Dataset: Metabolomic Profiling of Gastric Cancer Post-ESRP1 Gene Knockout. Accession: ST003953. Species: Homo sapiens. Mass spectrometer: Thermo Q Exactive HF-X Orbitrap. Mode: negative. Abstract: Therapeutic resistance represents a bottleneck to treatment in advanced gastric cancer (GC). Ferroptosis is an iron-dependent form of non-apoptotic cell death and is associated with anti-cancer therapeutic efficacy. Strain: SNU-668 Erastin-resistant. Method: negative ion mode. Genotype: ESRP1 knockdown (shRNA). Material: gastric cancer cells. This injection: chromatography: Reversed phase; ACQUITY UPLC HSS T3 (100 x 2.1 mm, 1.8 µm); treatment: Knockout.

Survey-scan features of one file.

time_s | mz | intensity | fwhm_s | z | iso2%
64 | 273.9892 | 2.9e5 | 5 | - | -
64 | 238.0249 | 2.2e6 | 11 | 1 | 40
64 | 253.9990 | 1.2e6 | 6 | - | -
64 | 311.9576 | 4.4e5 | 5 | - | -
64 | 246.1092 | 3.1e5 | 4 | - | -
64 | 303.0831 | 2.1e6 | 5 | 1 | -
64 | 300.0251 | 8.2e5 | 10 | - | -
64 | 321.0491 | 6.0e5 | 4 | - | -
64 | 245.1139 | 5.6e5 | 6 | - | -
64 | 258.1457 | 5.3e5 | 5 | - | -
64 | 199.0718 | 3.8e5 | 5 | - | -
65 | 108.9009 | 2.6e6 | 2 | - | -
65 | 285.0726 | 7.9e5 | 5 | - | -
65 | 255.9962 | 5.4e5 | 6 | - | -
65 | 80.9738 | 3.6e6 | 3 | - | -
65 | 82.9708 | 1.6e6 | 19 | - | -
65 | 136.8907 | 1.5e6 | 7 | - | -
65 | 325.0650 | 6.4e5 | 4 | - | -
65 | 153.8677 | 1.3e6 | 8 | - | -
65 | 138.9200 | 1.0e6 | 28 | - | -
65 | 199.8044 | 1.0e6 | 7 | - | -
66 | 207.8362 | 4.3e5 | 9 | - | -
66 | 96.9649 | 3.2e5 | 5 | - | -
66 | 155.8647 | 7.8e5 | 8 | - | -
66 | 170.8324 | 4.6e5 | 6 | - | -
66 | 290.9286 | 3.4e5 | 5 | - | -
67 | 108.9009 | 3.0e6 | 4 | - | -
67 | 195.8102 | 1.7e6 | 7 | - | -
67 | 89.0075 | 1.1e6 | 3 | - | -
67 | 90.9861 | 6.3e5 | 7 | - | -
67 | 213.8887 | 3.5e5 | 5 | - | -
67 | 292.9255 | 3.3e5 | 7 | - | -
67 | 197.8073 | 2.1e6 | 7 | - | -
67 | 164.8353 | 1.7e6 | 6 | 1 | -
67 | 96.9210 | 1.3e6 | 16 | - | -
67 | 231.1346 | 6.5e5 | 6 | - | -
67 | 205.8392 | 4.4e5 | 9 | - | -
67 | 158.8458 | 3.8e5 | 6 | - | -
67 | 154.9148 | 3.5e5 | 13 | - | -
67 | 122.8931 | 2.9e5 | 10 | - | -
67 | 157.8620 | 5.3e5 | 9 | - | -
67 | 226.0068 | 4.1e5 | 9 | - | -
68 | 256.0591 | 3.2e5 | 12 | - | -
68 | 91.0186 | 5.9e5 | 5 | - | -
68 | 168.8354 | 2.9e5 | 5 | - | -
68 | 224.0097 | 5.1e5 | 8 | - | -
68 | 80.9738 | 2.9e6 | 3 | - | -
69 | 108.9009 | 2.7e6 | 3 | - | -
69 | 119.9459 | 8.5e5 | 16 | - | -
69 | 104.0342 | 6.9e5 | 2 | - | -
70 | 80.9738 | 2.3e6 | 2 | - | -
70 | 234.0385 | 5.1e5 | 13 | - | -
70 | 121.9430 | 2.8e5 | 13 | - | -
71 | 90.9864 | 6.1e5 | 6 | - | -
71 | 128.9585 | 1.2e6 | 6 | - | -
71 | 131.0897 | 5.3e5 | 18 | - | -
72 | 104.9528 | 1.5e6 | 8 | - | -
72 | 188.0452 | 5.7e5 | 7 | - | -
72 | 333.0937 | 1.3e6 | 7 | - | -
72 | 242.1007 | 7.2e5 | 4 | - | -
73 | 128.9586 | 1.5e6 | 10 | - | -
73 | 198.0741 | 1.0e6 | 7 | 1 | -
73 | 172.9850 | 4.3e5 | 10 | - | -
73 | 89.0080 | 1.0e6 | 2 | - | -
73 | 162.9561 | 7.7e5 | 15 | - | -
73 | 148.9792 | 1.5e6 | 14 | - | -
73 | 118.9297 | 1.1e6 | 16 | - | -
73 | 170.9435 | 2.8e5 | 13 | - | -
74 | 104.9528 | 1.7e6 | 4 | - | -
74 | 174.0012 | 9.7e5 | 7 | - | -
74 | 120.9267 | 3.6e5 | 15 | - | -
74 | 157.0110 | 2.9e6 | 10 | - | -
74 | 164.9563 | 1.9e6 | 49 | - | -
74 | 89.0394 | 1.0e6 | 5 | - | -
74 | 115.0197 | 4.0e5 | 9 | - | -
75 | 201.0375 | 2.9e6 | 6 | - | -
75 | 108.9009 | 2.6e6 | 5 | - | -
75 | 171.9462 | 9.8e5 | 11 | - | -
75 | 89.0387 | 1.0e6 | 4 | - | -
75 | 180.9303 | 5.0e5 | 14 | - | -
76 | 161.9931 | 2.9e5 | 8 | - | -
76 | 218.0665 | 3.0e5 | 5 | - | -
76 | 187.0413 | 1.4e6 | 8 | - | -
76 | 131.0452 | 1.4e6 | 6 | 1 | -
76 | 104.0342 | 9.1e5 | 4 | - | -
76 | 186.0448 | 3.5e5 | 9 | - | -
76 | 132.9453 | 1.7e6 | 2 | - | -
77 | 243.9678 | 6.8e5 | 6 | - | -
77 | 199.0719 | 2.9e5 | 7 | - | -
78 | 108.9010 | 2.3e6 | 4 | - | -
78 | 89.0201 | 3.4e5 | 5 | - | -
78 | 200.0559 | 4.2e5 | 5 | - | -
79 | 131.0452 | 1.4e6 | 10 | - | -
79 | 134.8640 | 3.2e5 | 6 | - | -
79 | 89.0075 | 8.7e5 | 3 | - | -
79 | 90.9863 | 6.6e5 | 8 | - | -
80 | 207.8362 | 7.9e5 | 4 | - | -
80 | 197.8073 | 2.5e6 | 3 | - | -
80 | 195.8102 | 2.0e6 | 3 | - | -
80 | 132.9453 | 2.0e6 | 6 | - | -
80 | 132.0292 | 1.6e6 | 24 | - | -
80 | 199.8044 | 1.2e6 | 2 | - | -
80 | 205.8391 | 9.9e5 | 4 | - | -
80 | 213.8887 | 7.7e5 | 3 | - | -
80 | 257.8189 | 3.5e5 | 2 | - | -
80 | 266.9928 | 2.9e5 | 2 | - | -
80 | 104.0342 | 7.4e5 | 35 | - | -
80 | 215.8858 | 4.2e5 | 3 | - | -
80 | 89.0389 | 8.1e5 | 4 | - | -
81 | 400.9612 | 3.2e5 | 6 | - | -
81 | 161.0447 | 5.0e5 | 8 | - | -
81 | 285.0526 | 3.3e5 | 2 | - | -
81 | 360.9959 | 3.0e5 | 3 | - | -
81 | 130.0863 | 3.4e6 | 2 | - | -
81 | 335.0607 | 3.3e6 | 3 | 1 | -
81 | 211.0008 | 2.9e6 | 2 | 1 | -
81 | 259.1298 | 2.2e6 | 2 | 1 | -
81 | 535.1531 | 2.2e6 | 2 | 1 | -
81 | 201.1238 | 2.0e6 | 3 | 1 | -
81 | 557.1353 | 1.7e6 | 2 | 1 | -
81 | 364.1180 | 1.5e6 | 2 | - | -
81 | 263.0705 | 1.4e6 | 2 | - | -
81 | 201.0875 | 1.2e6 | 2 | - | -
81 | 359.1570 | 1.2e6 | 2 | 1 | -
81 | 571.1299 | 1.1e6 | 2 | 1 | -
81 | 274.1409 | 1.1e6 | 2 | - | -
81 | 373.1724 | 1.0e6 | 3 | - | -
81 | 103.0390 | 1.0e6 | 4 | - | -
81 | 384.0322 | 9.9e5 | 2 | - | -
81 | 142.0500 | 8.6e5 | 3 | - | -
81 | 628.0705 | 8.1e5 | 3 | - | -
81 | 237.0877 | 7.5e5 | 3 | - | -
81 | 304.1510 | 7.5e5 | 2 | - | -
81 | 302.1354 | 7.4e5 | 3 | - | -
81 | 331.1618 | 7.3e5 | 2 | - | -
81 | 403.0065 | 6.9e5 | 3 | - | -
81 | 630.1303 | 6.9e5 | 2 | - | -
81 | 288.1567 | 6.4e5 | 2 | - | -
81 | 404.0138 | 6.3e5 | 3 | - | -
81 | 288.1200 | 6.3e5 | 2 | - | -
81 | 244.1299 | 6.0e5 | 2 | - | -
81 | 330.0687 | 5.8e5 | 4 | - | -
81 | 573.1069 | 5.8e5 | 2 | - | -
81 | 615.0939 | 5.6e5 | 2 | 1 | 51
81 | 245.0599 | 5.4e5 | 2 | - | -
81 | 301.1515 | 5.0e5 | 3 | - | -
81 | 316.1512 | 4.9e5 | 3 | - | -
81 | 357.1050 | 4.7e5 | 3 | - | -
81 | 92.0243 | 4.6e5 | 3 | - | -
81 | 320.0506 | 4.4e5 | 3 | - | -
81 | 315.1671 | 4.3e5 | 3 | - | -
81 | 258.1458 | 4.0e5 | 3 | - | -
81 | 614.1357 | 3.9e5 | 2 | - | -
81 | 309.1089 | 3.9e5 | 2 | - | -
81 | 135.8938 | 3.5e5 | 7 | - | -
81 | 408.1523 | 3.5e5 | 3 | - | -
81 | 444.0325 | 3.4e5 | 2 | - | -
81 | 317.0984 | 3.4e5 | 2 | - | -
81 | 420.0090 | 3.3e5 | 4 | - | -
81 | 388.1833 | 3.3e5 | 2 | - | -
81 | 173.0448 | 3.1e5 | 2 | - | -
81 | 160.0429 | 3.0e5 | 2 | - | -
81 | 416.1785 | 3.0e5 | 2 | - | -
81 | 593.1115 | 3.0e5 | 3 | - | -
81 | 417.1623 | 3.0e5 | 2 | - | -
81 | 371.0244 | 2.9e5 | 3 | - | -
81 | 129.0183 | 2.8e5 | 3 | - | -
81 | 374.1567 | 2.8e5 | 2 | - | -
81 | 466.0138 | 2.8e5 | 5 | - | -
81 | 381.1398 | 2.8e5 | 2 | - | -
81 | 330.1667 | 2.8e5 | 2 | - | -
82 | 387.0322 | 2.1e6 | 3 | 1 | -
82 | 341.0056 | 2.0e6 | 4 | 1 | 38
82 | 268.0703 | 1.7e6 | 4 | - | -
82 | 136.8907 | 1.0e6 | 7 | - | -
82 | 332.1459 | 9.6e5 | 3 | - | -
82 | 651.0964 | 8.9e5 | 3 | - | -
82 | 318.0607 | 7.6e5 | 3 | - | -
82 | 351.0343 | 7.2e5 | 3 | - | -
82 | 382.9903 | 6.8e5 | 6 | 1 | 68
82 | 379.0868 | 6.8e5 | 3 | - | -
82 | 125.0346 | 6.5e5 | 3 | - | -
82 | 278.1143 | 6.5e5 | 3 | - | -
82 | 667.0910 | 5.0e5 | 3 | - | -
82 | 631.0674 | 4.7e5 | 3 | - | -
82 | 345.1777 | 4.6e5 | 2 | - | -
82 | 398.9640 | 4.6e5 | 5 | - | -
82 | 633.1305 | 4.1e5 | 2 | - | -
82 | 360.1410 | 4.1e5 | 2 | - | -
82 | 391.9379 | 3.9e5 | 6 | - | -
82 | 655.1124 | 3.9e5 | 2 | - | -
82 | 223.0851 | 3.5e5 | 2 | - | -
82 | 277.0860 | 3.1e5 | 2 | - | -
82 | 548.1022 | 3.1e5 | 2 | - | -
82 | 627.0852 | 3.1e5 | 4 | - | -
82 | 213.1239 | 3.0e5 | 2 | - | -
82 | 302.0658 | 2.8e5 | 4 | - | -
82 | 134.8937 | 3.0e6 | 6 | - | -
82 | 460.9642 | 3.6e5 | 3 | - | -
82 | 393.0192 | 3.3e5 | 4 | - | -
82 | 427.9143 | 2.8e5 | 5 | - | -
83 | 80.9738 | 3.0e6 | 6 | - | -
83 | 153.8677 | 1.1e6 | 9 | - | -
83 | 251.0783 | 7.9e5 | 3 | - | -
83 | 96.9516 | 5.3e5 | 5 | - | -
83 | 484.0479 | 4.4e5 | 4 | - | -
84 | 89.0383 | 7.4e5 | 1 | - | -
84 | 462.0662 | 2.0e6 | 4 | 1 | -
84 | 155.8647 | 6.7e5 | 9 | - | -
84 | 164.8353 | 1.4e6 | 23 | - | -
85 | 82.9708 | 1.2e6 | 5 | - | -
85 | 132.8669 | 5.4e5 | 39 | - | -
85 | 115.0390 | 3.5e5 | 8 | - | -
85 | 89.0200 | 2.8e5 | 4 | - | -
85 | 80.9738 | 2.7e6 | 2 | - | -
85 | 201.8014 | 2.8e5 | 6 | - | -
85 | 293.0545 | 1.3e6 | 4 | 1 | 32
85 | 89.0389 | 8.7e5 | 4 | - | -
85 | 257.0777 | 5.4e5 | 4 | - | -
86 | 131.0340 | 1.8e6 | 3 | - | -
86 | 207.8362 | 8.5e5 | 15 | - | -
86 | 251.1034 | 4.2e5 | 5 | - | -
86 | 152.8828 | 3.8e5 | 22 | - | -
87 | 104.9528 | 1.5e6 | 12 | - | -
87 | 89.0070 | 6.3e5 | 2 | - | -
87 | 150.8858 | 3.8e5 | 19 | - | -
87 | 628.0549 | 3.0e5 | 28 | - | -
87 | 209.8333 | 2.9e5 | 16 | - | -
87 | 158.9777 | 1.2e6 | 6 | - | -
88 | 89.0249 | 5.9e5 | 2 | - | -
88 | 128.0343 | 1.4e6 | 3 | 1 | -
89 | 82.9708 | 1.0e6 | 44 | - | -
89 | 89.0081 | 8.5e5 | 3 | - | -
89 | 96.9511 | 4.5e5 | 3 | - | -
90 | 215.1397 | 3.5e5 | 5 | - | -
90 | 96.9858 | 4.4e5 | 1 | - | -
90 | 89.0200 | 3.2e5 | 4 | - | -
90 | 174.0012 | 4.3e5 | 12 | - | -
91 | 89.0248 | 5.9e5 | 3 | - | -
92 | 201.0375 | 1.1e6 | 14 | - | -
92 | 89.0079 | 8.6e5 | 3 | - | -
92 | 255.8220 | 4.1e5 | 13 | - | -
92 | 80.9738 | 2.1e6 | 1 | - | -
93 | 145.0609 | 9.2e5 | 10 | - | -
93 | 215.8680 | 4.0e5 | 17 | - | -
93 | 157.8621 | 7.3e5 | 18 | - | -
93 | 215.8858 | 6.0e5 | 14 | - | -
93 | 213.8887 | 7.9e5 | 15 | - | -
93 | 119.9459 | 5.7e5 | 13 | - | -
93 | 159.8592 | 4.9e5 | 17 | - | -
93 | 257.8189 | 3.7e5 | 14 | - | -
93 | 243.9678 | 6.9e5 | 14 | - | -
93 | 292.1301 | 3.1e5 | 5 | - | -
94 | 186.0449 | 2.9e5 | 15 | - | -
94 | 80.9738 | 2.1e6 | 5 | - | -
94 | 163.8392 | 3.2e5 | 15 | - | -
95 | 148.9792 | 1.3e6 | 25 | - | -
95 | 343.0235 | 2.9e5 | 6 | - | -
95 | 182.9465 | 2.9e5 | 12 | - | -
95 | 146.9821 | 3.6e6 | 25 | 1 | -
95 | 130.0863 | 2.6e6 | 3 | - | -
96 | 157.0110 | 2.1e6 | 27 | - | -
96 | 90.0266 | 2.1e6 | 4 | - | -
96 | 187.0413 | 1.1e6 | 17 | - | -
96 | 341.0266 | 8.0e5 | 8 | 1 | -
96 | 208.9827 | 7.2e5 | 18 | - | -
96 | 170.8324 | 4.2e5 | 18 | - | -
96 | 172.9850 | 4.0e5 | 23 | - | -
96 | 158.8459 | 3.7e5 | 21 | - | -
96 | 171.9462 | 1.0e6 | 17 | - | -
96 | 90.0270 | 1.9e6 | 2 | - | -
96 | 162.9561 | 7.1e5 | 23 | - | -
97 | 94.9240 | 3.6e6 | 1 | - | -
97 | 168.8355 | 3.1e5 | 17 | - | -
98 | 295.0933 | 5.8e5 | 8 | 1 | -
98 | 94.9240 | 3.6e6 | 1 | - | -
99 | 130.0864 | 2.4e6 | 6 | - | -
99 | 284.0719 | 8.4e5 | 8 | - | -
99 | 263.0257 | 3.9e5 | 6 | - | -
99 | 281.1165 | 3.7e5 | 9 | - | -
99 | 331.9415 | 2.9e5 | 6 | - | -
99 | 80.9738 | 1.9e6 | 2 | - | -
99 | 265.0228 | 2.9e5 | 6 | - | -
99 | 275.0518 | 2.8e5 | 8 | - | -
99 | 94.9240 | 3.5e6 | 1 | - | -
99 | 89.0382 | 8.1e5 | 2 | - | -
99 | 89.0070 | 7.3e5 | 2 | - | -
99 | 90.9857 | 5.1e5 | 2 | - | -
99 | 294.9755 | 3.4e5 | 5 | - | -
100 | 91.0188 | 6.3e5 | 3 | - | -
100 | 273.0546 | 5.3e5 | 8 | - | -
100 | 89.0388 | 9.4e5 | 5 | - | -
100 | 89.0201 | 4.3e5 | 3 | - | -
100 | 227.0613 | 1.1e6 | 8 | - | -
101 | 152.0756 | 5.2e5 | 7 | - | -
101 | 91.0064 | 3.1e5 | 1 | - | -
101 | 243.0354 | 2.9e5 | 7 | - | -
101 | 283.0824 | 4.9e5 | 9 | - | -
101 | 133.0132 | 8.0e5 | 24 | - | -
101 | 229.0583 | 3.7e5 | 8 | - | -
101 | 191.0819 | 3.2e5 | 12 | - | -
102 | 80.9738 | 1.8e6 | 5 | - | -
102 | 119.9459 | 6.3e5 | 19 | - | -
102 | 237.0902 | 2.2e6 | 8 | 1 | -
102 | 145.0609 | 8.8e5 | 19 | - | -
102 | 117.0547 | 4.8e5 | 10 | - | -
102 | 168.0960 | 4.0e5 | 8 | - | -
102 | 253.0642 | 4.6e5 | 8 | - | -
102 | 164.0310 | 3.3e5 | 3 | - | -
102 | 96.9509 | 3.0e5 | 4 | - | -
102 | 360.0867 | 2.9e5 | 9 | - | -
102 | 90.0266 | 1.8e6 | 8 | - | -
103 | 270.0204 | 4.1e5 | 13 | - | -
103 | 141.9116 | 2.9e5 | 9 | - | -
103 | 356.1636 | 3.0e5 | 7 | - | -
104 | 130.0863 | 2.2e6 | 7 | - | -
104 | 128.0343 | 1.6e6 | 25 | - | -
104 | 248.0328 | 9.4e5 | 9 | - | -
104 | 117.0183 | 5.5e5 | 43 | - | -
104 | 102.9557 | 3.5e6 | 7 | - | -
104 | 136.0336 | 5.3e5 | 16 | - | -
104 | 165.0742 | 3.1e6 | 9 | - | -
104 | 224.0269 | 7.7e5 | 9 | 1 | -
104 | 233.0621 | 5.2e5 | 8 | - | -
104 | 284.0302 | 3.0e5 | 9 | - | -
105 | 268.0231 | 8.9e5 | 11 | - | -
105 | 115.0197 | 4.7e5 | 15 | - | -
105 | 249.0490 | 3.6e5 | 7 | - | -
105 | 351.1321 | 5.2e5 | 6 | - | -
105 | 222.0299 | 2.2e6 | 9 | 1 | -
105 | 259.9914 | 4.0e5 | 12 | - | -
106 | 104.9528 | 1.3e6 | 13 | - | -
106 | 89.0079 | 7.2e5 | 4 | - | -
106 | 164.0327 | 3.7e5 | 4 | - | -
106 | 94.9240 | 3.3e6 | 2 | - | -
106 | 147.0442 | 1.1e6 | 9 | - | -
106 | 276.0851 | 7.1e5 | 9 | 1 | -
106 | 238.0039 | 4.9e5 | 10 | - | -
106 | 387.0963 | 3.2e5 | 7 | - | -
106 | 333.0938 | 2.9e5 | 10 | - | -
107 | 102.9557 | 3.5e6 | 6 | - | -
107 | 257.9943 | 4.7e5 | 13 | - | -
107 | 300.0466 | 3.3e5 | 10 | - | -
107 | 128.9586 | 1.3e6 | 8 | - | -
107 | 89.0385 | 7.3e5 | 2 | - | -
107 | 278.0519 | 9.1e5 | 11 | - | -
107 | 164.1090 | 3.1e5 | 3 | - | -
107 | 180.9724 | 2.8e5 | 29 | - | -
108 | 291.9413 | 2.9e5 | 14 | - | -
108 | 89.0393 | 6.6e5 | 1 | - | -
109 | 146.9651 | 3.0e5 | 19 | - | -
109 | 289.9443 | 4.0e5 | 14 | - | -
109 | 151.0252 | 3.1e6 | 8 | - | -
110 | 170.8325 | 3.8e5 | 6 | - | -
110 | 292.9425 | 2.8e5 | 10 | - | -
111 | 94.9239 | 2.5e6 | 4 | - | -
111 | 324.9129 | 4.6e5 | 5 | 1 | 89
111 | 130.0867 | 1.9e6 | 1 | - | -
111 | 160.9347 | 5.0e5 | 24 | - | -
111 | 80.9738 | 1.7e6 | 4 | - | -
111 | 90.0266 | 1.5e6 | 3 | - | -
111 | 89.0264 | 3.3e5 | 5 | - | -
112 | 130.0863 | 2.0e6 | 1 | - | -
112 | 136.8907 | 4.7e5 | 8 | - | -
113 | 153.8677 | 1.0e6 | 15 | - | -
113 | 130.0864 | 2.0e6 | 4 | - | -
114 | 131.0452 | 1.2e6 | 15 | - | -
114 | 155.8645 | 6.6e5 | 13 | - | -
114 | 80.9738 | 1.8e6 | 3 | - | -
114 | 89.0083 | 7.2e5 | 1 | - | -
114 | 89.0262 | 3.1e5 | 2 | - | -
114 | 94.9240 | 1.8e6 | 3 | - | -
114 | 108.9009 | 6.8e5 | 6 | - | -
115 | 80.9738 | 1.7e6 | 2 | - | -
115 | 92.9269 | 2.6e6 | 5 | - | -
116 | 128.0343 | 1.4e6 | 48 | - | -
116 | 89.0202 | 2.8e5 | 3 | - | -
116 | 130.0867 | 1.8e6 | 1 | - | -
116 | 80.9737 | 1.7e6 | 2 | - | -
117 | 132.9453 | 1.1e6 | 4 | - | -
117 | 89.0384 | 7.8e5 | 4 | - | -
117 | 242.0797 | 3.0e5 | 11 | - | -
119 | 89.0202 | 2.8e5 | 4 | - | -
119 | 130.0863 | 1.9e6 | 2 | - | -
119 | 80.9738 | 1.8e6 | 8 | - | -
119 | 89.0262 | 2.8e5 | 6 | - | -
120 | 96.9868 | 3.1e5 | 3 | - | -
120 | 89.0394 | 7.2e5 | 2 | - | -
121 | 89.0200 | 3.0e5 | 2 | - | -
121 | 92.9269 | 1.8e6 | 2 | - | -
121 | 111.0189 | 1.6e6 | 5 | - | -
122 | 89.0074 | 7.8e5 | 3 | - | -
122 | 89.0201 | 3.7e5 | 1 | - | -
122 | 210.9495 | 3.5e5 | 31 | - | -
122 | 130.0863 | 1.9e6 | 9 | - | -
122 | 200.9206 | 3.8e5 | 19 | - | -
122 | 89.0385 | 8.4e5 | 2 | - | -
123 | 208.9529 | 3.1e5 | 23 | - | -
123 | 148.9667 | 2.9e5 | 24 | - | -
123 | 122.8931 | 8.1e5 | 13 | - | -
